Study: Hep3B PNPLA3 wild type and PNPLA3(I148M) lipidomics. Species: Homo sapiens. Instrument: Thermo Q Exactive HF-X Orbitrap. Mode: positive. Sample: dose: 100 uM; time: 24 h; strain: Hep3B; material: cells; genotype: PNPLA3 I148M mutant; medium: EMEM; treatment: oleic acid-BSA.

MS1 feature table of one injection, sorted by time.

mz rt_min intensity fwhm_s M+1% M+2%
760.5829 0.48 2.1e6 4 48 10
732.5500 0.48 1.3e6 4 42 -
226.0121 0.48 9.9e5 4 - -
786.6009 0.48 9.1e5 4 - -
758.5695 0.48 5.9e5 6 - -
226.9514 0.86 2.9e6 5 - -
294.9388 0.86 6.7e5 5 - -
430.9135 0.86 5.9e5 8 - -
261.1308 0.88 3.9e6 9 11 -
256.1754 0.88 9.9e5 13 - -
305.1569 0.88 7.9e5 9 17 -
239.1488 0.89 1.7e6 13 10 -
414.3365 0.89 1.2e6 9 30 -
275.1463 0.89 8.8e5 7 12 -
245.0995 0.89 7.3e5 8 - -
231.1202 0.89 6.1e5 8 - -
213.1096 0.91 8.6e5 7 - -
215.1254 0.92 4.9e6 7 10 -
209.2012 0.94 4.6e6 7 14 -
257.1358 0.94 2.5e6 6 12 4
271.1514 0.94 8.1e5 8 - -
273.1671 0.96 7.8e6 7 13 -
299.1100 0.96 7.3e6 6 15 -
398.3415 0.96 6.2e6 8 32 4
229.1410 0.96 1.9e6 8 12 -
331.2087 0.96 1.5e6 7 16 -
233.0784 0.96 1.4e6 7 13 -
315.1777 0.96 1.4e6 7 14 17
254.1362 0.96 7.8e5 6 - -
267.1567 0.96 7.1e5 8 - -
284.1181 0.96 7.0e5 9 24 -
431.0946 0.96 6.1e5 6 - -
251.1852 0.97 2.3e6 8 13 -
225.1386 0.97 1.5e6 9 18 -
294.1546 0.97 1.3e6 8 - -
224.1856 0.97 8.1e5 9 - -
309.2269 0.97 6.0e5 7 - -
322.1858 0.99 2.4e6 8 14 -
277.1281 0.99 1.8e6 8 9 -
207.1591 0.99 1.2e6 8 - -
259.1229 0.99 9.2e5 8 25 -
228.1383 0.99 6.3e5 8 - -
261.1096 1.00 4.9e6 8 14 -
273.0908 1.02 1.0e6 8 22 -
232.1906 1.02 6.1e5 8 - -
228.1958 1.04 1.3e6 9 19 -
239.1277 1.04 6.1e5 8 - -
284.1855 1.04 5.7e5 7 - -
570.9299 1.07 1.3e6 6 30 68
340.2115 1.07 8.1e5 9 23 -
357.9559 1.08 6.1e6 8 13 51
317.1358 1.08 6.4e5 10 24 -
318.1909 1.11 1.2e6 9 - -
299.1827 1.11 9.7e5 9 - -
294.2274 1.11 7.2e5 10 - -
474.2847 1.13 3.2e6 9 27 -
514.3161 1.13 1.3e6 10 34 -
338.2534 1.13 1.0e6 9 - -
473.2641 1.13 8.4e5 9 29 -
437.1931 1.16 6.9e6 10 29 5
488.2641 1.16 5.2e6 9 33 6
453.1671 1.16 5.1e6 9 30 -
281.1381 1.16 2.5e6 11 20 -
488.2994 1.16 1.8e6 10 36 7
544.3630 1.16 1.1e6 9 32 -
225.1960 1.17 3.4e6 7 15 -
446.2534 1.17 9.6e5 11 29 -
274.2740 1.19 3.5e6 280 17 -
360.1802 1.19 3.0e6 9 20 -
332.1490 1.19 2.4e6 9 21 -
230.1903 1.19 1.2e6 5 17 -
315.1222 1.19 1.0e6 10 20 -
229.6742 1.19 1.0e6 216 - -
337.1043 1.21 8.0e6 9 21 3
353.0782 1.21 7.3e5 9 - -
313.3211 1.22 6.5e6 11 25 2
343.2952 1.22 1.9e6 7 27 -
288.2895 1.24 2.9e6 10 23 -
240.2320 1.24 8.3e5 7 16 -
236.1433 1.24 5.8e5 6 23 -
272.2583 1.29 6.5e5 11 20 -
250.1590 1.37 3.1e6 6 20 -
306.2637 1.38 4.5e6 8 17 2
230.2478 1.38 1.1e6 8 17 -
289.2372 1.38 5.8e5 8 17 -
304.2997 1.40 5.7e6 11 23 2
388.2116 1.43 5.7e6 10 26 4
360.1803 1.48 3.9e6 10 22 4
343.1539 1.48 2.8e6 10 23 3
381.1097 1.48 1.1e6 10 22 7
387.1912 1.48 9.0e5 11 23 -
288.2532 1.49 2.6e6 11 18 -
312.2297 1.49 7.5e5 10 - -
258.2216 1.49 6.5e5 7 20 -
264.1746 1.51 5.6e6 6 21 2
291.2317 1.53 7.5e5 12 19 -
232.1121 1.53 5.8e5 7 18 -
298.2740 1.54 1.5e6 8 20 -
280.2634 1.54 1.4e6 6 22 -
267.1719 1.56 4.6e6 10 13 -
